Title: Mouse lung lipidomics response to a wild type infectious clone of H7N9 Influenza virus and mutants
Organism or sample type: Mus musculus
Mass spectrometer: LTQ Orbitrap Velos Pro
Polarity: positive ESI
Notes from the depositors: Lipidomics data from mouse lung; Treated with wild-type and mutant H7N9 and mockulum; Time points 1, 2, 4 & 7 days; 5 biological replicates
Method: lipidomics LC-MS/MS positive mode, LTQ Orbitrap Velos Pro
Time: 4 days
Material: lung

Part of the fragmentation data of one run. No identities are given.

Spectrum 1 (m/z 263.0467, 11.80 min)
[109.1080,66] [133.0228,52] [149.0891,71]
[203.2021,90] [207.1458,143] [219.7725,54]
[221.0092,105] [221.9969,66] [231.1553,54]
[245.1689,999]

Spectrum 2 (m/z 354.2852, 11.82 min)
[103.0649,999] [163.1102,15] [175.0591,744]
[267.1205,27] [291.2262,18] [295.1647,15]
[299.1072,16] [309.2789,36] [336.3107,116]
[337.2325,384]

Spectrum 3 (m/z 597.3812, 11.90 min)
[449.2084,543] [456.7887,272] [506.4445,245]
[537.2877,243] [541.2363,298] [552.2701,999]
[553.2383,245] [578.5380,238] [579.4894,792]
[589.4612,282]

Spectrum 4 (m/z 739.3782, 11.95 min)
[535.3900,346] [545.4003,429] [553.4525,344]
[554.5181,474] [639.6792,437] [641.7115,589]
[645.3499,332] [695.6869,434] [721.4547,999]
[722.4808,317]

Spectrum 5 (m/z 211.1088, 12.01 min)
[109.1426,82] [137.0548,113] [147.1447,110]
[149.0272,74] [151.0774,113] [154.9684,224]
[165.1751,210] [169.0984,148] [175.1080,114]
[193.1200,999]

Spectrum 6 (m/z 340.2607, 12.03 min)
[248.1619,87] [267.3176,138] [277.8591,96]
[284.1456,214] [295.2159,330] [296.0480,99]
[298.0867,105] [322.1809,999] [323.2764,349]
[325.1109,118]

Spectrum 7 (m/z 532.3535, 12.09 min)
[319.1100,46] [375.1725,999] [431.2351,801]
[487.2975,282] [532.3553,47]

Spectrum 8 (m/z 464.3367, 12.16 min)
[145.0144,46] [243.1444,95] [297.1414,39]
[401.2067,35] [408.2153,191] [409.1075,42]
[419.2958,164] [446.2624,100] [447.0807,213]
[464.3390,999]

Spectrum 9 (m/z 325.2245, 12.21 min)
[193.2056,77] [267.1758,110] [279.2330,100]
[280.1716,286] [283.1472,71] [284.1895,75]
[289.2498,85] [293.2876,75] [307.1944,999]
[308.3080,77]

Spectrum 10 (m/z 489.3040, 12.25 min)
[198.9595,26] [319.1068,55] [320.1135,223]
[321.1154,191] [375.1720,81] [376.1756,641]
[377.1787,999] [387.1656,26] [432.2324,26]
[433.2477,68]

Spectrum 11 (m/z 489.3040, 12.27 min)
[375.2338,18] [376.1403,61] [377.1808,109]
[431.4115,18] [432.2464,305] [433.2107,999]
[434.1100,31] [444.3257,12] [471.2689,23]

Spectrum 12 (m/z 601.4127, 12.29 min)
[449.0330,462] [450.2998,895] [451.2404,393]
[452.2050,336] [495.3009,290] [502.3644,304]
[545.2929,447] [556.3938,708] [583.3571,999]
[584.4875,638]

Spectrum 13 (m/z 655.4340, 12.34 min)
[203.1367,58] [341.2559,56] [371.2143,73]
[543.2623,147] [545.3385,243] [597.4897,159]
[599.2847,999] [600.3564,202] [607.2344,53]
[637.3672,132]

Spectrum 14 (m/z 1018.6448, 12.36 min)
[633.2525,242] [736.1661,214] [809.1255,215]
[868.8328,381] [878.4840,999] [931.3951,401]
[960.9917,195] [980.9884,342] [988.8179,286]
[1000.4908,406]

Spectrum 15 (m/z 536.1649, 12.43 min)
[149.0449,655] [167.0555,154] [221.0845,149]
[223.0634,133] [281.0515,810] [299.0619,999]
[344.9760,281] [359.0293,147] [378.1796,97]
[415.0368,363]

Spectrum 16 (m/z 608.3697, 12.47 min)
[467.3681,370] [507.2698,148] [510.4555,142]
[535.2516,147] [545.1523,194] [546.9846,999]
[552.4645,228] [563.3684,249] [590.1928,445]
[591.3950,560]

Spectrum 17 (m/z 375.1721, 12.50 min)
[263.0468,502] [319.1095,999] [375.1723,530]

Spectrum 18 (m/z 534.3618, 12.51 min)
[320.1098,34] [375.1733,166] [376.1759,777]
[377.1786,999] [431.2343,35] [432.2390,456]
[433.2409,992] [488.3028,47] [489.3038,426]
[534.3613,76]

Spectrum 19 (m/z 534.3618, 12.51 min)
[431.3163,22] [432.2473,117] [433.2772,196]
[487.5776,43] [488.3441,370] [489.2963,999]
[489.9973,50]

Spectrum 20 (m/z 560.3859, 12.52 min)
[315.1713,262] [481.3412,227] [487.3376,993]
[488.3143,261] [497.3188,686] [511.4370,217]
[515.3688,999] [524.6285,246] [542.3508,558]
[543.3679,441]

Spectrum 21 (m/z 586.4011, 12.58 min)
[431.3000,162] [487.2470,999] [507.3800,59]
[523.3304,195] [526.2210,132] [540.4008,84]
[541.3460,74] [542.6204,60] [568.4119,127]
[569.5322,256]

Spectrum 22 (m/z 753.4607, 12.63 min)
[210.9993,151] [267.0614,999] [392.2254,105]
[393.3539,62] [431.1657,41] [487.3155,66]
[568.6305,75] [666.1274,61] [735.5323,328]
[736.5526,380]

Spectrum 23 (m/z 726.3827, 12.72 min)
[363.1632,355] [541.4109,763] [620.4242,349]
[628.6115,879] [645.6241,330] [663.3873,361]
[670.4863,248] [708.4869,999] [709.6202,270]
[724.5569,256]

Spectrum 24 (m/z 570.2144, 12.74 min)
[311.2291,88] [385.2824,690] [449.2133,210]
[465.4209,65] [483.3761,54] [487.2784,44]
[507.4894,141] [525.3466,186] [552.3189,999]
[553.2464,329]

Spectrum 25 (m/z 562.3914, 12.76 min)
[371.3071,130] [405.2734,125] [487.3163,404]
[499.2498,224] [502.4860,167] [506.2571,141]
[517.3668,999] [544.5383,322] [545.4988,183]
[562.3906,367]

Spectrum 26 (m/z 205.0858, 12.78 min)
[144.9764,335] [147.0853,128] [149.0398,355]
[158.8318,61] [163.0458,325] [164.0161,999]
[175.1382,45] [187.1805,400] [188.1237,213]
[188.9129,61]

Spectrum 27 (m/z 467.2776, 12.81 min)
[104.1238,119] [183.9925,199] [351.1501,27]
[404.2260,34] [409.1831,34] [411.2887,29]
[422.4349,25] [426.1621,36] [449.2234,310]
[450.2945,999]

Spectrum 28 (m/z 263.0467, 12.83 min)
[147.1905,102] [177.0726,80] [181.1177,81]
[183.1701,147] [193.1006,115] [204.1191,103]
[219.0823,80] [221.0481,105] [231.2607,154]
[245.1922,999]

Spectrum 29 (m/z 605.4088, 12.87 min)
[265.2064,25] [267.2662,21] [545.3815,21]
[546.3676,195] [547.3259,999] [548.2792,20]
[560.4320,56] [587.5702,22] [588.3596,11]

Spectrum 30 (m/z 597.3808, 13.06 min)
[355.3184,192] [454.3657,235] [456.0943,246]
[537.3531,185] [547.1663,183] [552.3984,590]
[565.3188,189] [579.2859,999] [580.3365,351]
[582.3435,188]

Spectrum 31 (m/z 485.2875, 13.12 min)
[359.2051,613] [371.1962,147] [422.3579,316]
[425.2811,187] [427.1147,141] [429.2998,460]
[440.1405,724] [467.3716,999] [468.4332,621]
[477.3026,178]

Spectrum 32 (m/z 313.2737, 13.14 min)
[109.1248,191] [149.1028,250] [205.0950,718]
[239.1102,697] [253.1481,858] [257.2272,290]
[271.1732,419] [281.2692,204] [295.1533,999]
[296.1279,179]

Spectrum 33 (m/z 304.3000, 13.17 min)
[113.0392,167] [212.2530,568] [241.2245,297]
[246.0104,206] [259.1599,465] [261.2904,146]
[262.9798,111] [269.2651,278] [286.1393,839]
[287.1381,999]

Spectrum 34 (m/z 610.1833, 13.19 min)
[149.0450,163] [221.0844,273] [239.0948,128]
[266.9999,57] [281.0516,135] [285.0099,297]
[299.0621,172] [355.0701,999] [400.9855,91]
[415.0363,73]

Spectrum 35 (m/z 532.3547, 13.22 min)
[319.1093,33] [375.1721,999] [431.2346,753]
[487.2970,270] [532.3541,50]

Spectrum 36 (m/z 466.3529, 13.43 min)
[145.0449,39] [245.2733,90] [388.2100,47]
[389.2741,46] [403.2812,151] [407.3546,52]
[421.2449,133] [448.3613,172] [449.1763,124]
[466.3477,999]

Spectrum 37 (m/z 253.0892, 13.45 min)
[123.0580,73] [179.0793,69] [193.0863,143]
[195.0763,334] [197.0851,118] [207.2056,146]
[210.9314,514] [217.2263,108] [225.1288,78]
[235.1501,999]

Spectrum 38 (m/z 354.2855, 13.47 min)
[103.0335,999] [175.0388,712] [266.9569,46]
[291.0757,11] [296.1717,11] [309.2339,61]
[319.3644,10] [336.1908,114] [337.1957,397]

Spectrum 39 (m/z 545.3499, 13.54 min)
[184.1219,136] [285.2299,169] [429.2849,121]
[458.2877,108] [474.1623,117] [482.2961,137]
[487.3027,117] [499.2493,116] [527.2505,999]
[528.2424,160]

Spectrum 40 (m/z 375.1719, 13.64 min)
[263.0470,499] [319.1098,999] [375.1725,521]

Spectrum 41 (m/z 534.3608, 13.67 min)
[195.0031,51] [375.1715,96] [376.1753,409]
[377.1782,550] [431.2344,48] [432.2375,415]
[433.2404,999] [488.3003,107] [489.3036,719]
[534.3597,244]

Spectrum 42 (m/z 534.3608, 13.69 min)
[431.3945,12] [432.2883,84] [433.2289,181]
[488.3405,169] [489.2846,999] [489.8981,47]
[490.6883,10] [516.2575,20]

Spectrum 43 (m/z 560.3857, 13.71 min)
[455.3822,259] [461.3774,215] [479.3173,192]
[497.3367,623] [502.5918,207] [515.1973,999]
[524.2297,192] [542.3420,845] [543.3723,934]
[552.0015,253]

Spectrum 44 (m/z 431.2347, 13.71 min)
[98.9842,999] [208.9529,228] [210.9499,110]
[263.0470,45] [311.2946,22] [319.1093,335]
[320.9201,31] [343.0165,51] [361.0260,63]
[375.1721,546]

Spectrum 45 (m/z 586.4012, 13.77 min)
[431.2268,220] [463.3929,101] [487.3343,999]
[505.5131,120] [523.3519,345] [526.2952,223]
[541.3575,227] [545.3491,107] [568.4076,484]
[569.3769,767]

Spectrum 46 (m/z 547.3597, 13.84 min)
[361.3478,41] [362.2921,172] [487.2734,189]
[488.3735,76] [489.4366,35] [502.2947,397]
[529.3383,518] [530.4438,999] [531.4354,43]
[538.4622,43]

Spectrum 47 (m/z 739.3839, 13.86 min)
[531.3115,314] [554.5353,239] [676.5662,186]
[679.3922,278] [694.5039,205] [703.4503,231]
[704.3481,219] [705.9119,180] [707.4905,472]
[721.4773,999]

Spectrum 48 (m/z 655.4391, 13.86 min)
[95.0855,25] [109.1009,24] [181.0258,91]
[227.0467,24] [283.1093,95] [313.1197,270]
[369.1824,428] [487.1272,125] [543.1904,999]
[599.2523,949]

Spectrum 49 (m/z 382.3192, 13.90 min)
[103.0121,999] [175.0978,516] [277.2162,48]
[301.1477,44] [322.1848,67] [324.3396,45]
[326.2950,143] [337.2687,465] [364.3271,527]
[365.3328,186]

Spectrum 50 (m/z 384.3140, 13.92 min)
[103.0328,222] [175.0991,293] [227.0555,394]
[321.2683,76] [337.2256,189] [339.2281,999]
[341.8994,49] [348.1994,51] [366.1713,129]
[367.2925,149]

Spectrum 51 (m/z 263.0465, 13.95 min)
[104.9548,131] [135.0169,94] [169.0288,520]
[175.1315,120] [183.1204,304] [186.8719,354]
[217.1907,717] [235.2687,283] [245.2754,999]
[246.0675,296]

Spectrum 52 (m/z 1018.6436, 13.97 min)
[500.3256,67] [531.3926,964] [532.2927,999]
[534.7664,109] [563.5193,103] [615.2939,65]
[800.2766,108] [830.2765,62] [982.6157,84]
[1000.6138,261]

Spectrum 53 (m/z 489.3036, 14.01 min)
[263.0406,17] [319.1107,76] [320.1133,214]
[321.1155,195] [359.1280,18] [375.1708,99]
[376.1759,655] [377.1786,999] [432.2359,34]
[433.2412,108]

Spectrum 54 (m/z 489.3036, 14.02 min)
[375.2845,11] [376.1762,65] [377.1738,114]
[431.3038,25] [432.2944,305] [433.2450,999]

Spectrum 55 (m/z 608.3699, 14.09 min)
[268.2652,329] [507.3006,200] [548.2631,413]
[549.3392,253] [550.5347,219] [552.3242,287]
[553.3056,197] [563.4031,264] [590.3370,727]
[591.3810,999]

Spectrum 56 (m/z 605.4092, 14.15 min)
[265.2468,42] [267.2263,16] [545.4544,25]
[546.3851,170] [547.3599,999] [548.4635,12]
[549.4463,15]

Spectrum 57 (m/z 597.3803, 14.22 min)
[184.0901,371] [185.1216,240] [478.4297,191]
[479.4572,193] [499.3378,209] [534.3369,347]
[552.3527,381] [565.4401,302] [579.3926,999]
[580.3644,435]

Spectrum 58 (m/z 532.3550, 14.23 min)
[319.1094,48] [375.1724,999] [431.2349,766]
[487.2973,273] [532.3559,44]

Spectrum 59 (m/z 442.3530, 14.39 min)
[145.0138,444] [221.1934,345] [239.2119,929]
[245.1982,249] [263.1802,159] [271.1039,262]
[379.2756,161] [383.2758,713] [397.2805,999]
[424.3643,154]

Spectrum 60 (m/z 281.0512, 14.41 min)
[163.2144,75] [207.0223,49] [221.1094,749]
[223.0893,45] [235.1835,102] [245.2962,155]
[253.0453,50] [262.3183,78] [263.1923,999]
[281.0502,154]

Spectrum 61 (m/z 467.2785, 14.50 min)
[404.2348,55] [409.2460,81] [411.2948,50]
[421.4267,103] [422.3550,162] [431.3122,52]
[435.1801,121] [449.2877,999] [450.3045,84]
[458.9890,70]

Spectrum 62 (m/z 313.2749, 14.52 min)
[95.1126,421] [109.0984,302] [123.1201,248]
[137.0981,259] [205.1177,712] [239.1946,999]
[253.1764,620] [257.2834,908] [271.1428,302]
[295.2310,784]

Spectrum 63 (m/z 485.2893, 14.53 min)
[111.0440,671] [111.9172,449] [129.0550,617]
[133.0854,999] [160.8731,434] [413.8170,499]
[429.1484,449]

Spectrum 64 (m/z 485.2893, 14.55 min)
[291.2032,214] [299.2726,259] [359.1806,434]
[392.7916,605] [422.3441,564] [429.2091,250]
[440.1829,472] [467.2880,999] [468.2849,291]
[477.1163,522]

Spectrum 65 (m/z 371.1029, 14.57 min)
[116.9680,221] [195.0358,999] [215.0829,30]
[266.9986,39] [268.9496,83] [285.0096,220]
[301.1222,39] [310.9968,73] [329.0075,47]
[355.0698,118]

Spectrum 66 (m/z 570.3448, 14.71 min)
[184.0075,94] [184.9837,41] [186.0078,24]
[385.2756,68] [507.4282,30] [509.3178,103]
[525.3054,25] [550.3886,29] [552.3546,999]
[553.4109,163]

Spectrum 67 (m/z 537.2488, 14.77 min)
[149.0448,823] [184.0732,409] [281.0513,719]
[282.0518,809] [299.0619,860] [300.0622,999]
[344.9767,187] [345.9763,272] [360.0287,214]
[416.0370,581]

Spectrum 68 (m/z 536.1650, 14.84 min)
[149.0450,459] [184.0732,181] [221.0842,99]
[223.0636,112] [281.0513,785] [299.0620,999]
[341.0181,104] [344.9762,125] [359.0289,163]
[415.0368,597]

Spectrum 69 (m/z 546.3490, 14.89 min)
[184.0214,141] [185.0354,53] [186.0564,40]
[361.3051,59] [403.2536,23] [441.3134,33]
[485.3456,47] [501.3761,40] [528.3666,876]
[529.3979,999]

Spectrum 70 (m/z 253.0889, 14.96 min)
[139.1508,60] [151.0582,63] [153.0787,55]
[169.0389,67] [193.1522,101] [195.0397,407]
[207.2078,108] [211.0794,658] [217.1449,285]
[235.1386,999]

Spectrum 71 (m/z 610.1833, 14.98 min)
[149.0448,179] [184.0732,629] [221.0841,254]
[239.0947,129] [281.0511,152] [285.0096,277]
[299.0618,203] [355.0697,999] [400.9853,117]
[415.0365,97]

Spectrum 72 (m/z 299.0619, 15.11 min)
[95.0857,194] [155.0535,112] [249.0368,323]
[268.2635,999] [281.1920,248] [283.0483,236]
[295.0548,149]

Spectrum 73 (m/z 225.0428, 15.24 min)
[123.1528,46] [151.1587,36] [169.1923,50]
[179.1758,74] [183.1421,170] [189.1147,146]
[197.2377,99] [207.1242,576] [207.9720,36]
[208.9786,999]

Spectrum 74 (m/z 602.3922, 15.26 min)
[521.3438,93] [539.2875,218] [542.4220,155]
[543.2694,186] [544.3807,999] [557.5001,93]
[566.3937,85] [572.3245,82] [584.4436,369]
[585.4158,448]

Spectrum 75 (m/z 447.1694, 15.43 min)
[141.0803,111] [215.0610,122] [223.0530,116]
[258.9319,161] [271.1531,181] [279.1238,215]
[289.1506,120] [335.1388,999] [391.0747,848]
[431.0956,140]

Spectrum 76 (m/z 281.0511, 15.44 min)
[123.0715,70] [207.0939,92] [221.0450,146]
[223.1014,69] [235.2762,83] [239.0872,51]
[245.1940,188] [262.2102,61] [263.1616,999]
[264.1674,112]

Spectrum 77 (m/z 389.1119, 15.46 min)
[255.1646,156] [269.2453,350] [279.2883,177]
[284.1814,168] [297.1892,135] [326.1510,348]
[328.8080,197] [344.0643,689] [371.2050,999]
[372.2148,368]

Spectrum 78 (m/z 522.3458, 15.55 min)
[184.0322,205] [185.0289,90] [186.1117,44]
[337.3726,11] [461.2624,15] [477.3683,11]
[502.3690,33] [503.3391,259] [504.3638,999]
[505.5825,18]

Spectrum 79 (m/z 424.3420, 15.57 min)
[230.2021,92] [245.2066,170] [263.3125,116]
[283.2246,85] [361.3129,132] [365.2707,117]
[379.2530,170] [406.2720,219] [407.3524,291]
[424.3461,999]

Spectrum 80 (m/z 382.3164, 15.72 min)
[103.0716,999] [175.0844,646] [322.2277,53]
[337.3844,373] [338.1984,63] [346.3319,52]
[347.2353,38] [364.2454,320] [365.2700,159]
[366.4182,50]

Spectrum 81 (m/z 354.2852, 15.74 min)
[102.9989,999] [119.0542,11] [175.0434,634]
[266.9562,26] [294.2546,12] [309.2721,57]
[318.2546,11] [319.2930,15] [336.3435,115]
[337.1942,333]

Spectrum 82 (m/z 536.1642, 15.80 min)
[149.0450,560] [167.0555,108] [184.0733,147]
[221.0844,122] [281.0513,793] [299.0620,999]
[341.0178,107] [344.9763,225] [359.0287,149]
[415.0369,479]

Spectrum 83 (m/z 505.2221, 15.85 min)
[273.2602,187] [281.0692,56] [363.4261,50]
[445.2613,58] [459.1432,55] [460.2913,108]
[486.5706,57] [487.3487,545] [488.4011,999]
[497.2188,85]

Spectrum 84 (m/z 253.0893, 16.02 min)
[169.1674,67] [193.0800,159] [195.0850,367]
[197.1469,119] [207.1883,166] [211.0818,420]
[217.2095,196] [225.2517,101] [235.1617,999]
[236.1913,84]

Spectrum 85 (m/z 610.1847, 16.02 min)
[149.0451,163] [184.0735,820] [221.0845,269]
[239.0952,117] [281.0515,163] [285.0099,290]
[299.0622,186] [355.0703,999] [400.9854,115]
[415.0361,78]

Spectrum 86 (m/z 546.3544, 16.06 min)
[184.0313,865] [184.8006,34] [361.2733,107]
[441.3125,51] [483.3593,24] [485.2461,86]
[501.3011,60] [528.3896,999] [529.3826,640]
[530.4417,32]

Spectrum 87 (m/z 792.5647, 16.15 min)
[95.0859,61] [135.8916,50] [184.0732,999]
[258.8998,53] [310.2340,49] [411.3155,49]
[509.2066,67] [535.2632,52] [606.5564,98]
[607.5576,427]

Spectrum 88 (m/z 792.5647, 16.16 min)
[508.2380,12] [605.5872,166] [606.6055,152]
[607.6063,999] [608.7412,27] [651.7173,64]
[742.5500,29] [760.5959,19] [774.5465,90]
[775.6226,25]

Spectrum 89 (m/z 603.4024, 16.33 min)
[263.3086,33] [319.2212,83] [505.5157,32]
[532.1252,164] [543.4250,47] [545.3497,999]
[546.2842,33] [585.4131,145] [586.2810,30]
[594.6400,68]

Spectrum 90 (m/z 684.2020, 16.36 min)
[149.0448,353] [184.0732,468] [221.0844,396]
[225.0427,321] [285.0094,236] [299.0622,175]
[341.0179,627] [355.0697,559] [359.0285,999]
[429.0891,212]

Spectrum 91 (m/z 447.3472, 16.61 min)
[99.0496,193] [141.0867,869] [148.9770,80]
[289.0327,999] [307.1663,502] [342.8835,74]
[387.1931,95] [391.1008,103] [429.2985,293]
[431.0364,761]

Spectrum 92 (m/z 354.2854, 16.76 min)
[103.0734,999] [175.0795,698] [266.9242,27]
[291.2253,16] [294.1859,17] [308.2527,26]
[309.1887,66] [318.2986,14] [336.3286,116]
[337.2300,357]

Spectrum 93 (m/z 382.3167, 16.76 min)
[103.0755,999] [132.0925,48] [285.3433,55]

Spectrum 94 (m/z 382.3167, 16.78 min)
[103.0376,999] [175.0510,542] [268.1212,47]
[324.1216,40] [327.0460,33] [337.2315,291]
[340.1585,36] [347.2657,51] [364.2992,318]
[365.1046,109]

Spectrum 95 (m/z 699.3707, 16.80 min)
[581.5970,217] [601.6382,298] [623.3018,151]
[636.4968,262] [639.4949,191] [641.6190,172]
[654.3381,218] [667.4840,283] [671.3063,201]
[681.4473,999]

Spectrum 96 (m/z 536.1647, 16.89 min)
[149.0449,636] [167.0554,128] [221.0841,134]
[223.0633,104] [281.0512,840] [299.0619,999]
[341.0180,115] [344.9763,270] [359.0286,156]
[415.0367,394]

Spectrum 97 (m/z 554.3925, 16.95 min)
[229.1804,65] [327.2715,79] [413.3321,422]
[433.4331,64] [473.4778,65] [491.2747,274]
[496.3699,184] [509.4098,999] [536.4381,217]
[537.4402,269]

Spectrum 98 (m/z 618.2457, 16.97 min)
[183.9835,24] [305.9180,999] [306.8986,60]
[345.9261,47] [477.4595,55] [559.2898,24]
[573.3853,85] [574.4601,42] [600.2138,235]
[601.2614,117]

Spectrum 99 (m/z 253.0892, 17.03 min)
[111.1306,81] [123.0986,76] [177.1051,86]
[193.0726,132] [195.0519,212] [197.1285,91]
[207.1108,150] [211.0304,361] [217.1462,228]
[235.1693,999]

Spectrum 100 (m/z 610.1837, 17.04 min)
[149.0448,160] [184.0733,762] [221.0842,270]
[239.0948,123] [281.0513,151] [285.0098,300]
[299.0620,188] [355.0700,999] [400.9847,105]
[415.0372,86]
